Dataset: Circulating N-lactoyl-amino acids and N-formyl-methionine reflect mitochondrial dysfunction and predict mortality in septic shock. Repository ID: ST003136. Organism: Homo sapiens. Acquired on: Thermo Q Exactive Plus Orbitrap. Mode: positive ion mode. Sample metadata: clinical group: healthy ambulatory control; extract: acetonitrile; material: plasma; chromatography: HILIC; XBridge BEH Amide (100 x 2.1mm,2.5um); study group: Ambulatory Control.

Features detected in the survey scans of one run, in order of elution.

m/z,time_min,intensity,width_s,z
426.210,3.02,6.3e4,15,-
289.071,3.02,4.5e4,24,-
120.044,3.02,4.0e4,14,-
151.062,3.04,8.7e5,10,1
583.255,3.04,6.3e5,26,1
122.081,3.04,5.4e5,23,-
341.157,3.04,2.1e5,10,1
137.071,3.04,2.1e5,26,1
200.997,3.04,1.8e5,27,-
359.124,3.04,1.7e5,25,1
136.062,3.04,1.5e5,13,-
581.239,3.04,8.0e4,21,-
202.047,3.04,5.4e4,19,-
346.259,3.04,5.0e4,15,-
605.237,3.04,4.7e4,14,1
145.076,3.06,1.1e5,15,-
190.972,3.06,7.1e4,14,-
531.220,3.06,4.6e4,36,-
174.998,3.08,4.0e5,14,1
279.132,3.08,2.0e5,9,1
128.954,3.08,1.2e5,9,-
224.029,3.10,5.7e5,19,1
199.001,3.10,4.5e5,27,-
104.992,3.10,1.9e5,22,-
269.126,3.10,1.2e5,7,-
285.071,3.10,9.4e4,21,-
101.071,3.10,7.9e4,45,-
665.245,3.10,7.4e4,12,-
438.038,3.10,7.1e4,10,-
218.081,3.10,6.2e4,9,-
425.069,3.10,5.6e4,17,-
218.048,3.10,5.2e4,11,-
309.007,3.10,5.0e4,17,-
188.176,3.10,4.8e4,51,-
216.123,3.10,4.6e4,9,-
227.128,3.10,4.4e4,6,-
98.071,3.10,4.3e4,46,-
416.056,3.10,4.0e4,10,-
687.227,3.10,3.9e4,7,-
118.086,3.12,7.7e5,63,-
295.066,3.12,5.1e5,5,-
174.103,3.12,3.5e5,6,-
305.197,3.12,3.2e5,6,1
235.108,3.12,2.6e5,6,-
308.185,3.12,1.9e5,20,1
75.055,3.12,1.7e5,37,-
200.054,3.12,1.4e5,6,-
181.010,3.12,1.3e5,5,-
183.077,3.12,1.0e5,21,-
160.025,3.12,8.2e4,5,-
281.988,3.12,7.2e4,7,-
155.081,3.12,5.6e4,9,-
170.060,3.12,4.9e4,21,-
258.153,3.12,4.5e4,7,-
220.108,3.12,4.2e4,21,-
182.104,3.14,3.2e5,5,-
125.071,3.14,1.9e5,32,-
181.061,3.14,1.2e5,11,-
226.069,3.14,1.1e5,5,-
273.084,3.14,9.7e4,5,-
88.051,3.14,7.5e4,6,-
582.246,3.14,5.9e4,20,-
451.007,3.14,5.1e4,9,-
180.066,3.16,1.2e6,21,-
105.034,3.16,9.7e5,21,-
188.071,3.16,7.0e5,11,1
274.201,3.16,4.3e5,12,-
138.043,3.16,3.1e5,6,-
190.050,3.16,2.8e5,22,-
512.285,3.16,2.4e5,30,-
118.065,3.16,2.3e5,22,-
325.017,3.16,2.3e5,7,-
206.045,3.16,2.2e5,5,-
481.067,3.16,1.9e5,6,-
231.084,3.16,1.9e5,11,-
267.009,3.16,1.7e5,7,-
186.076,3.16,1.0e5,6,-
195.099,3.16,9.3e4,6,-
289.041,3.16,5.9e4,5,-
245.092,3.16,5.5e4,21,-
184.064,3.18,6.0e5,6,-
257.113,3.18,6.0e5,9,-
267.059,3.18,2.4e5,4,-
82.945,3.18,2.1e5,12,-
85.028,3.18,1.6e5,7,-
396.162,3.18,1.6e5,5,-
251.102,3.18,1.2e5,7,-
181.086,3.18,1.2e5,7,-
429.115,3.18,9.8e4,5,-
370.172,3.20,6.7e5,8,-
245.077,3.20,6.6e5,6,-
80.948,3.20,5.4e5,13,-
158.118,3.20,2.3e5,6,-
370.208,3.20,1.9e5,10,-
360.203,3.20,1.5e5,5,-
152.022,3.22,5.5e5,11,-
104.107,3.22,2.7e5,9,-
193.163,3.22,2.2e5,7,-
297.122,3.24,6.2e5,8,-
100.076,3.24,3.4e5,15,-
603.265,3.24,1.7e5,8,-
96.922,3.24,1.4e5,14,-
72.044,3.24,1.0e5,8,-
339.141,3.26,4.5e5,9,-
371.166,3.26,4.3e5,9,-
86.071,3.26,4.3e5,11,-
112.050,3.26,3.4e5,14,-
99.043,3.26,3.1e5,11,-
155.093,3.26,2.4e5,9,-
226.082,3.26,1.8e5,13,-
86.070,3.26,1.2e5,7,-
208.133,3.26,1.0e5,8,-
302.196,3.28,2.2e5,9,-
111.055,3.28,1.3e5,68,-
71.048,3.28,1.3e5,8,-
490.207,3.30,1.4e5,27,-
114.734,3.32,3.1e5,6,-
279.131,3.32,2.6e5,8,-
258.108,3.32,1.6e5,13,-
330.227,3.34,3.2e5,14,-
248.059,3.36,1.9e5,10,-
255.145,3.36,1.3e5,6,-
71.060,3.36,6.1e4,8,-
284.185,3.38,6.9e5,11,1
79.006,3.38,1.1e5,8,-
226.128,3.38,8.4e4,11,-
786.600,3.38,8.1e4,10,-
272.186,3.40,6.4e5,10,1
312.130,3.40,5.5e5,8,1
124.087,3.40,3.9e5,88,-
79.228,3.40,1.3e5,6,-
79.450,3.40,9.8e4,7,-
92.037,3.40,6.0e4,16,-
79.671,3.40,5.0e4,5,-
364.142,3.40,4.9e4,17,-
223.096,3.42,7.6e5,10,1
180.088,3.42,1.5e5,7,-
133.050,3.42,1.4e5,7,-
243.128,3.42,6.4e4,7,-
181.086,3.44,4.7e5,9,-
181.061,3.44,4.1e5,10,-
229.082,3.44,2.1e5,9,-
156.077,3.44,1.2e5,9,-
122.096,3.44,1.1e5,16,-
211.071,3.44,1.1e5,9,-
157.061,3.44,1.1e5,9,-
155.081,3.44,9.7e4,9,-
585.270,3.44,6.1e4,7,-
175.054,3.44,5.8e4,6,-
109.076,3.44,5.5e4,4,-
269.074,3.44,5.2e4,7,-
102.066,3.44,4.5e4,15,-
160.133,3.46,1.2e6,9,1
257.149,3.46,6.1e5,10,1
100.112,3.46,5.2e5,5,-
114.128,3.46,4.9e5,9,1
159.051,3.46,3.4e5,7,-
139.050,3.46,1.8e5,10,-
174.149,3.46,1.2e5,7,-
120.011,3.46,1.2e5,26,-
97.028,3.46,9.8e4,11,-
254.117,3.46,6.1e4,7,-
205.034,3.46,5.5e4,16,-
361.273,3.46,4.4e4,7,-
313.983,3.46,4.0e4,12,-
125.164,3.48,4.9e5,4,-
259.093,3.48,1.6e5,9,-
179.147,3.48,1.3e5,5,-
318.227,3.48,9.5e4,10,-
165.076,3.48,8.0e4,10,-
224.128,3.48,6.9e4,7,-
163.060,3.48,4.9e4,10,-
122.024,3.48,4.6e4,6,-
665.245,3.50,1.7e5,6,1
127.073,3.50,9.9e4,7,-
143.082,3.50,9.6e4,11,-
91.054,3.52,2.5e5,7,-
603.293,3.52,2.5e5,5,1
240.071,3.52,2.3e5,18,-
621.303,3.52,1.6e5,6,1
199.083,3.52,1.4e5,20,-
303.086,3.52,1.2e5,9,-
583.325,3.52,6.0e4,6,-
206.102,3.52,5.7e4,12,-
638.329,3.52,5.2e4,9,-
601.335,3.52,5.0e4,7,-
102.128,3.54,2.2e5,7,-
230.047,3.54,1.2e5,23,-
581.309,3.54,9.9e4,4,-
416.316,3.54,8.6e4,9,-
105.090,3.54,6.0e4,21,-
713.093,3.54,5.4e4,11,-
599.319,3.54,5.2e4,6,-
171.088,3.54,5.1e4,9,-
194.070,3.54,4.3e4,18,-
163.042,3.56,8.0e5,10,1
150.113,3.56,7.2e5,7,1
231.102,3.56,6.6e5,6,1
126.066,3.56,3.6e5,7,-
154.072,3.56,2.6e5,10,-
133.032,3.56,1.8e5,9,-
285.027,3.56,1.1e5,7,-
137.060,3.56,1.1e5,6,-
597.303,3.56,1.0e5,5,-
341.044,3.56,9.6e4,16,-
99.044,3.56,7.6e4,16,-
107.049,3.56,7.4e4,9,-
371.112,3.56,5.6e4,6,-
185.092,3.56,4.4e4,14,-
121.065,3.56,4.1e4,10,-
182.052,3.56,4.0e4,6,-
298.115,3.58,2.8e5,9,-
206.045,3.58,2.8e5,7,-
579.292,3.58,1.2e5,5,-
192.069,3.58,1.2e5,14,-
207.049,3.58,1.2e5,9,-
296.149,3.58,1.1e5,7,-
554.296,3.58,9.4e4,6,-
234.041,3.58,8.7e4,18,-
271.227,3.58,5.9e4,16,-
95.024,3.58,4.6e4,26,-
158.118,3.60,4.7e5,9,1
91.054,3.60,4.0e5,5,-
192.105,3.60,3.1e5,7,-
158.081,3.60,1.8e5,17,-
167.091,3.60,1.5e5,9,-
197.128,3.60,1.5e5,9,-
78.784,3.60,9.3e4,17,-
182.067,3.60,8.3e4,7,-
133.043,3.60,7.5e4,5,-
476.191,3.60,6.7e4,4,-
443.057,3.60,4.8e4,15,-
150.058,3.60,4.6e4,12,-
177.043,3.62,8.6e5,20,-
245.150,3.62,5.2e5,6,1
432.311,3.62,4.3e5,5,-
414.300,3.62,3.2e5,6,1
219.076,3.62,3.0e5,15,-
509.335,3.62,2.7e5,5,-
83.049,3.62,1.5e5,15,-
111.044,3.62,1.4e5,13,-
445.054,3.62,1.3e5,18,-
79.672,3.62,9.4e4,15,-
547.305,3.62,8.9e4,5,-
259.104,3.62,6.8e4,7,-
312.547,3.62,6.2e4,12,-
394.047,3.62,6.1e4,14,-
226.107,3.62,5.4e4,31,-
549.065,3.62,5.0e4,15,-
251.039,3.62,4.9e4,15,-
101.060,3.62,4.4e4,31,-
713.116,3.62,4.1e4,15,-
553.558,3.62,4.0e4,18,-
164.092,3.62,4.0e4,17,-
84.044,3.64,7.8e5,9,-
160.076,3.64,2.2e5,5,-
283.007,3.64,2.1e5,8,-
129.055,3.64,2.0e5,15,-
478.197,3.64,1.7e5,9,1
112.087,3.64,8.3e4,7,-
369.129,3.64,6.3e4,7,-
365.550,3.64,5.7e4,10,-
366.548,3.64,4.9e4,15,-
342.044,3.66,1.1e6,18,-
391.053,3.66,9.7e5,18,-
393.050,3.66,9.4e5,18,-
285.047,3.66,8.8e5,17,-
179.041,3.66,8.7e5,21,-
442.059,3.66,6.7e5,18,-
707.076,3.66,6.6e5,20,-
283.050,3.66,5.3e5,17,-
395.047,3.66,4.8e5,20,-
389.056,3.66,4.4e5,18,-
147.065,3.66,4.2e5,12,1
181.038,3.66,3.0e5,17,-
148.043,3.66,3.0e5,6,-
170.045,3.66,2.8e5,6,-
101.071,3.66,2.8e5,8,-
332.243,3.66,2.4e5,10,1
285.005,3.66,2.1e5,8,-
339.048,3.66,1.7e5,18,-
289.041,3.66,1.6e5,20,-
418.553,3.66,1.1e5,12,-
407.134,3.66,1.1e5,5,-
876.070,3.66,9.2e4,17,1
723.052,3.66,9.2e4,20,-
207.113,3.66,8.5e4,10,-
301.139,3.66,7.8e4,10,-
466.207,3.66,5.5e4,5,-
551.560,3.66,5.1e4,7,-
93.065,3.66,5.0e4,18,-
500.053,3.66,4.8e4,15,-
313.545,3.66,4.4e4,14,-
267.979,3.66,4.2e4,5,-
196.067,3.66,4.2e4,17,-
499.056,3.68,1.1e6,11,-
136.076,3.68,1.0e6,5,-
497.059,3.68,9.1e5,12,-
501.053,3.68,9.1e5,11,-
266.116,3.68,7.7e5,5,-
144.066,3.68,6.9e5,15,1
302.123,3.68,5.8e5,5,1
304.129,3.68,5.6e5,5,-
554.057,3.68,5.5e5,13,1
287.044,3.68,5.4e5,17,-
552.060,3.68,5.0e5,17,-
450.047,3.68,4.8e5,17,-
127.050,3.68,4.8e5,8,1
553.058,3.68,4.7e5,17,-
503.050,3.68,4.6e5,11,-
319.165,3.68,4.1e5,7,1
721.055,3.68,3.8e5,23,-
171.076,3.68,3.8e5,5,-
83.060,3.68,3.6e5,11,-
495.062,3.68,3.4e5,11,-
551.061,3.68,3.4e5,16,-
79.228,3.68,3.0e5,17,-
344.041,3.68,2.7e5,17,-
159.076,3.68,2.6e5,8,-
660.063,3.68,2.6e5,11,-
79.006,3.68,2.5e5,18,-
190.097,3.68,2.4e5,6,-
605.062,3.68,2.4e5,18,1
550.062,3.68,2.3e5,21,-
79.450,3.68,2.2e5,17,-
658.066,3.68,2.1e5,11,-
397.044,3.68,2.0e5,13,-
219.113,3.68,2.0e5,6,-
99.055,3.68,1.9e5,43,-
124.039,3.68,1.7e5,15,-
98.060,3.68,1.6e5,12,-
447.051,3.68,1.5e5,17,-
232.044,3.68,1.5e5,22,-
310.176,3.68,1.5e5,16,-
452.045,3.68,1.4e5,13,-
128.045,3.68,1.4e5,12,-
609.055,3.68,1.3e5,26,-
873.075,3.68,1.3e5,16,-
662.060,3.68,1.3e5,21,-
85.048,3.68,1.3e5,5,-
603.064,3.68,1.3e5,11,-
419.551,3.68,1.2e5,13,-
505.048,3.68,1.2e5,21,-
95.013,3.68,1.1e5,6,-
875.072,3.68,1.0e5,23,-
656.069,3.68,9.9e4,20,-
205.064,3.68,9.4e4,6,-
220.097,3.68,9.1e4,5,-
664.057,3.68,8.7e4,10,-
364.552,3.68,8.7e4,11,-
337.051,3.68,8.7e4,18,-
88.063,3.68,8.6e4,20,-
449.047,3.68,8.1e4,9,-
168.033,3.68,8.1e4,8,-
392.050,3.68,7.4e4,12,-
713.567,3.68,7.1e4,7,-
71.037,3.68,7.0e4,14,-
292.158,3.68,6.7e4,8,-
378.176,3.68,6.5e4,10,-
417.555,3.68,6.1e4,17,-
324.175,3.68,5.9e4,15,-
558.050,3.68,5.9e4,6,-
611.053,3.68,5.7e4,15,-
113.107,3.68,5.6e4,21,-
145.061,3.68,5.6e4,11,-
183.102,3.68,5.1e4,17,-
310.550,3.68,5.1e4,15,-
119.126,3.68,5.0e4,16,-
199.144,3.68,4.9e4,12,-
819.072,3.68,4.7e4,9,-
141.999,3.68,4.7e4,8,-
140.046,3.68,4.6e4,7,-
79.894,3.68,4.6e4,16,-
113.046,3.68,4.1e4,22,-
346.038,3.68,4.0e4,16,-
74.096,3.70,4.5e5,28,-
146.081,3.70,4.1e5,5,-
114.055,3.70,3.9e5,13,-
76.039,3.70,2.5e5,10,-
155.045,3.70,2.2e5,5,-
160.097,3.70,1.9e5,5,-
86.060,3.70,1.6e5,17,-
126.022,3.70,1.2e5,7,-
185.117,3.70,1.1e5,8,-
167.107,3.70,7.9e4,6,-
118.050,3.70,7.5e4,8,-
221.190,3.70,7.4e4,5,-
90.055,3.70,7.0e4,21,-
145.032,3.70,5.6e4,15,-
217.107,3.70,5.6e4,15,-
235.108,3.70,5.5e4,11,-
154.061,3.70,5.4e4,28,-
131.082,3.70,5.1e4,16,-
109.101,3.70,4.5e4,12,-
173.081,3.70,4.4e4,8,-
172.133,3.70,4.2e4,28,-
154.050,3.70,4.0e4,15,-
125.071,3.72,7.9e5,12,1
123.055,3.72,6.1e5,12,1
188.128,3.72,4.3e5,5,-
